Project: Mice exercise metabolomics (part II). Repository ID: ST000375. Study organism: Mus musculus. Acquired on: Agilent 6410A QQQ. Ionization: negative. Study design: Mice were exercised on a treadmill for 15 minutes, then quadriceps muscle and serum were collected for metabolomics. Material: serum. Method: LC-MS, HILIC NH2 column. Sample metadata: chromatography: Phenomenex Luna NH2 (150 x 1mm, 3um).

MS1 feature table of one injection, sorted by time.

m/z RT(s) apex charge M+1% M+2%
414.882 1497 1.0e3 - - -
143.114 1497 1.0e3 - - -
274.890 1497 9.8e2 - - -
477.266 1497 8.2e2 1 40 -
134.897 1498 9.0e2 - - -
414.878 1498 8.9e2 - - -
297.827 1499 1.4e3 - - -
199.812 1499 8.6e2 - - -
487.287 1500 1.2e3 - - -
155.952 1501 2.1e3 - - -
285.103 1502 1.8e3 - - -
261.062 1504 2.1e3 - - -
283.270 1505 1.7e3 - - -
311.914 1505 1.7e3 - - -
199.809 1505 1.1e3 - - -
380.911 1505 9.4e2 - - -
395.873 1506 1.0e3 - - -
260.922 1507 1.4e3 - - -
248.051 1507 9.6e2 - - -
219.851 1507 9.3e2 - - -
214.919 1508 1.9e3 - - -
274.884 1508 1.0e3 - - -
174.065 1508 8.6e2 - - -
806.991 1508 8.5e2 - - -
299.824 1509 1.1e3 - - -
259.929 1510 1.7e3 - - -
440.877 1510 1.6e3 1 44 -
285.057 1510 1.1e3 - - -
325.023 1511 1.3e3 - - -
194.917 1511 1.0e3 - - -
370.876 1511 9.0e2 - - -
253.021 1511 7.5e2 - - -
260.926 1512 1.3e3 - - -
157.129 1512 1.2e3 - - -
398.869 1512 1.0e3 - - -
261.064 1513 2.0e3 - - -
177.047 1513 1.2e3 - - -
208.079 1514 1.3e3 - - -
272.892 1514 1.2e3 - - -
290.915 1514 1.0e3 - - -
255.828 1516 1.6e3 - - -
59.018 1516 1.0e3 - - -
318.893 1516 8.6e2 - - -
439.880 1516 8.3e2 - - -
155.951 1517 2.0e3 - - -
257.825 1517 1.6e3 - - -
134.899 1517 8.8e2 - - -
160.846 1518 1.5e3 - - -
195.814 1518 1.2e3 - - -
59.017 1518 1.0e3 - - -
211.937 1519 1.3e3 - - -
191.025 1519 8.7e2 - - -
294.894 1519 8.0e2 - - -
261.061 1520 2.0e3 - - -
276.937 1520 1.6e3 - - -
274.884 1520 1.1e3 - - -
440.876 1521 1.3e3 - - -
249.043 1522 2.2e3 - - -
283.268 1522 1.6e3 - - -
313.911 1522 1.4e3 - - -
196.909 1522 1.2e3 - - -
260.924 1522 1.2e3 - - -
198.960 1522 9.0e2 - - -
157.128 1523 1.6e3 - - -
329.924 1523 1.1e3 - - -
414.875 1523 9.1e2 - - -
230.922 1523 8.0e2 - - -
272.888 1524 1.3e3 - - -
331.924 1524 1.3e3 - - -
290.908 1524 9.0e2 - - -
297.831 1526 1.4e3 - - -
260.927 1526 1.1e3 - - -
274.888 1526 9.4e2 - - -
194.939 1526 8.1e2 - - -
197.817 1527 1.4e3 - - -
299.830 1527 9.2e2 - - -
366.896 1528 1.5e3 - - -
283.273 1528 1.4e3 - - -
143.116 1528 1.1e3 - - -
442.873 1528 1.0e3 - - -
219.853 1528 9.3e2 - - -
214.922 1529 1.9e3 - - -
313.916 1529 1.4e3 - - -
325.026 1530 1.4e3 1 29 -
157.132 1530 1.2e3 - - -
115.085 1530 7.4e2 - - -
439.879 1531 7.6e2 - - -
414.881 1532 1.0e3 1 30 -
263.059 1532 9.3e2 - - -
290.916 1532 8.3e2 - - -
287.916 1534 2.2e3 - - -
276.936 1534 1.3e3 - - -
214.919 1535 1.6e3 - - -
186.978 1535 1.1e3 - - -
274.884 1535 1.0e3 - - -
299.823 1536 8.6e2 - - -
248.053 1537 1.0e3 - - -
260.923 1538 1.3e3 - - -
143.112 1538 9.2e2 - - -
259.925 1540 1.7e3 - - -
414.877 1540 1.2e3 - - -
211.940 1540 8.6e2 - - -
477.269 1540 7.5e2 - - -
219.849 1541 1.1e3 - - -
338.903 1542 1.6e3 - - -
253.022 1542 1.2e3 - - -
283.269 1543 1.7e3 1 27 -
195.815 1543 1.2e3 - - -
518.855 1543 8.6e2 - - -
313.913 1544 1.7e3 - - -
487.284 1544 9.1e2 - - -
263.060 1545 9.5e2 - - -
174.065 1545 9.3e2 - - -
177.044 1546 9.4e2 - - -
327.025 1546 8.9e2 - - -
196.908 1547 1.4e3 - - -
212.934 1548 8.3e2 - - -
193.058 1549 1.5e3 - - -
299.826 1549 1.0e3 - - -
274.057 1549 7.8e2 - - -
155.952 1550 2.1e3 - - -
337.902 1551 2.1e3 - - -
880.023 1551 1.0e3 - - -
250.986 1551 8.2e2 - - -
274.886 1552 1.0e3 - - -
272.892 1553 1.1e3 - - -
370.874 1553 1.1e3 - - -
439.882 1553 8.1e2 - - -
414.881 1554 1.0e3 - - -
191.028 1554 8.6e2 - - -
257.823 1555 1.5e3 - - -
208.075 1555 1.5e3 - - -
59.017 1555 1.1e3 - - -
365.893 1555 8.4e2 - - -
214.923 1556 1.9e3 - - -
289.916 1556 9.4e2 - - -
194.912 1557 1.4e3 - - -
311.915 1558 1.8e3 - - -
285.099 1558 1.7e3 - - -
337.908 1558 1.7e3 - - -
313.917 1558 1.2e3 - - -
212.938 1558 7.5e2 - - -
193.063 1559 1.3e3 - - -
173.088 1559 7.6e2 - - -
255.825 1560 1.2e3 - - -
157.127 1563 1.6e3 - - -
325.022 1563 1.4e3 - - -
211.936 1563 1.3e3 - - -
256.245 1563 7.4e2 - - -
299.825 1564 1.0e3 - - -
352.862 1564 9.4e2 - - -
171.144 1564 8.5e2 - - -
414.875 1565 7.7e2 - - -
192.078 1566 7.9e2 - - -
156.951 1567 1.9e3 - - -
195.814 1567 1.4e3 - - -
289.914 1567 1.0e3 - - -
160.847 1567 1.0e3 - - -
477.265 1567 7.4e2 - - -
257.930 1568 2.0e3 - - -
332.921 1568 2.0e3 - - -
325.028 1568 1.3e3 - - -
253.025 1568 9.7e2 - - -
290.913 1568 8.9e2 - - -
250.991 1568 7.8e2 - - -
115.081 1568 7.4e2 - - -
339.038 1569 1.1e3 - - -
191.025 1569 8.9e2 - - -
293.897 1569 7.8e2 - - -
283.271 1570 1.6e3 - - -
162.844 1570 1.3e3 - - -
474.849 1570 1.2e3 - - -
174.063 1570 9.7e2 - - -
186.980 1571 1.6e3 - - -
230.922 1571 8.3e2 - - -
155.951 1572 1.7e3 - - -
143.110 1572 8.4e2 - - -
338.907 1573 1.3e3 - - -
272.891 1573 1.2e3 - - -
352.865 1573 8.1e2 - - -
177.045 1575 1.1e3 - - -
195.040 1576 9.3e2 - - -
194.919 1577 1.5e3 - - -
329.927 1577 1.1e3 - - -
116.969 1578 7.7e2 - - -
332.920 1579 2.0e3 1 26 -
311.915 1579 1.8e3 - - -
260.925 1580 1.4e3 - - -
287.917 1581 1.7e3 - - -
208.076 1581 1.3e3 - - -
248.048 1581 1.3e3 - - -
209.073 1581 1.0e3 - - -
230.920 1581 7.7e2 - - -
331.925 1582 1.4e3 - - -
274.887 1582 9.2e2 - - -
214.918 1583 1.9e3 - - -
285.103 1583 1.8e3 - - -
134.900 1583 8.0e2 - - -
197.814 1584 2.0e3 - - -
289.918 1584 8.1e2 - - -
